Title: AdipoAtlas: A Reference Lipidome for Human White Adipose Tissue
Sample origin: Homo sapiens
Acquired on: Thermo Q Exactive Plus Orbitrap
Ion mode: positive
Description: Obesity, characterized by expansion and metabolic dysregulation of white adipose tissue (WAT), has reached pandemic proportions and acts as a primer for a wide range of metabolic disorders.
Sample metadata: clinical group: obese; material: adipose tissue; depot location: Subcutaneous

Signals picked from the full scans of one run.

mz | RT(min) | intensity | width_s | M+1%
118.065 | 15.23 | 2.0e6 | 4 | -
454.321 | 15.23 | 7.7e5 | 13 | 36
621.524 | 15.23 | 6.4e5 | 9 | 49
661.516 | 15.23 | 5.5e5 | 9 | 48
214.084 | 15.26 | 1.4e6 | 18 | -
223.096 | 15.26 | 1.0e6 | 12 | -
103.956 | 15.26 | 1.5e6 | 29 | -
677.559 | 15.26 | 5.4e5 | 17 | -
159.011 | 15.27 | 1.6e6 | 136 | -
159.030 | 15.29 | 9.4e5 | 24 | -
160.023 | 15.29 | 6.3e5 | 9 | -
141.000 | 15.31 | 4.6e6 | 17 | -
214.095 | 15.31 | 1.4e6 | 43 | 10
177.055 | 15.32 | 1.9e6 | 20 | -
118.065 | 15.32 | 2.1e6 | 35 | -
141.000 | 15.34 | 3.9e6 | 4 | -
199.189 | 15.36 | 1.7e6 | 61 | -
218.129 | 15.37 | 3.9e6 | 9 | 12
220.934 | 15.37 | 9.4e5 | 48 | -
752.519 | 15.37 | 5.3e5 | 22 | -
146.980 | 15.38 | 4.3e6 | 7 | -
214.085 | 15.38 | 1.3e6 | 18 | -
125.986 | 15.42 | 9.8e5 | 24 | -
184.073 | 15.43 | 6.1e5 | 7 | -
507.402 | 15.46 | 4.5e6 | 10 | 30
690.562 | 15.46 | 4.0e6 | 13 | 23
828.551 | 15.46 | 5.1e5 | 23 | 60
223.096 | 15.47 | 1.1e6 | 3 | -
502.447 | 15.48 | 8.9e5 | 11 | -
467.409 | 15.49 | 1.3e6 | 10 | 37
523.376 | 15.49 | 1.2e6 | 11 | 34
711.541 | 15.50 | 2.2e6 | 13 | -
184.073 | 15.50 | 6.9e5 | 9 | -
141.000 | 15.51 | 4.8e6 | 8 | -
806.569 | 15.52 | 3.4e6 | 24 | 52
712.544 | 15.52 | 8.8e5 | 12 | -
141.000 | 15.55 | 4.7e6 | 5 | -
121.966 | 15.55 | 7.9e5 | 90 | -
103.956 | 15.58 | 1.4e6 | 27 | -
533.418 | 15.58 | 5.7e6 | 12 | 33
549.392 | 15.58 | 1.6e6 | 11 | -
493.425 | 15.58 | 1.3e6 | 12 | 40
662.532 | 15.58 | 6.4e5 | 10 | 37
808.575 | 15.58 | 5.7e5 | 24 | 24
528.462 | 15.63 | 1.7e6 | 13 | 40
782.559 | 15.64 | 9.1e5 | 7 | -
177.055 | 15.66 | 2.0e6 | 7 | -
160.023 | 15.67 | 7.1e5 | 39 | -
102.128 | 15.67 | 5.7e5 | 134 | -
214.084 | 15.68 | 1.6e6 | 17 | -
494.493 | 15.69 | 7.2e5 | 11 | 35
802.535 | 15.70 | 1.9e6 | 12 | 45
870.522 | 15.70 | 6.8e5 | 13 | 55
660.516 | 15.72 | 8.7e5 | 11 | -
1215.747 | 15.74 | 9.8e5 | 7 | 77
146.980 | 15.75 | 4.3e6 | 17 | -
158.964 | 15.75 | 5.7e5 | 30 | -
1199.773 | 15.76 | 1.1e6 | 7 | 75
125.986 | 15.76 | 8.8e5 | 5 | -
1194.818 | 15.77 | 2.6e6 | 9 | 81
165.091 | 15.77 | 9.0e5 | 2 | -
431.384 | 15.78 | 2.6e6 | 12 | -
214.095 | 15.78 | 1.1e6 | 11 | -
223.096 | 15.78 | 9.9e5 | 12 | -
635.464 | 15.78 | 5.8e5 | 9 | -
718.538 | 15.79 | 1.7e6 | 17 | -
125.986 | 15.80 | 8.6e5 | 7 | -
159.030 | 15.81 | 9.0e5 | 11 | -
102.092 | 15.82 | 4.1e6 | 47 | -
719.541 | 15.82 | 7.5e5 | 13 | 26
177.055 | 15.83 | 1.9e6 | 10 | -
468.336 | 15.83 | 1.0e6 | 15 | -
453.366 | 15.83 | 1.0e6 | 16 | -
452.362 | 15.85 | 3.7e6 | 14 | -
768.553 | 15.85 | 1.2e6 | 12 | 54
445.367 | 15.86 | 3.8e6 | 11 | 31
630.509 | 15.86 | 6.7e5 | 8 | -
715.574 | 15.86 | 5.2e5 | 20 | -
141.000 | 15.88 | 4.6e6 | 17 | -
214.085 | 15.89 | 1.3e6 | 9 | -
520.444 | 15.89 | 9.0e5 | 10 | -
555.481 | 15.89 | 2.9e6 | 10 | 22
519.441 | 15.92 | 2.7e6 | 10 | -
846.523 | 15.92 | 6.3e5 | 20 | 43
257.211 | 15.92 | 6.2e5 | 7 | 14
560.437 | 15.93 | 2.2e6 | 13 | -
575.407 | 15.93 | 1.3e6 | 14 | 40
778.535 | 15.93 | 1.0e6 | 21 | 55
610.577 | 15.93 | 5.6e5 | 8 | 42
114.092 | 15.94 | 1.5e6 | 79 | 10
146.980 | 15.96 | 4.3e6 | 6 | -
214.084 | 15.97 | 1.7e6 | 25 | -
103.956 | 15.97 | 1.3e6 | 16 | -
159.030 | 15.97 | 9.7e5 | 12 | 9
532.470 | 16.00 | 3.3e6 | 9 | 36
212.074 | 16.01 | 2.1e6 | 103 | -
165.091 | 16.02 | 3.3e6 | 6 | -
149.023 | 16.04 | 2.0e6 | 91 | -
492.477 | 16.05 | 2.2e6 | 11 | 40
647.539 | 16.05 | 5.9e5 | 9 | 48
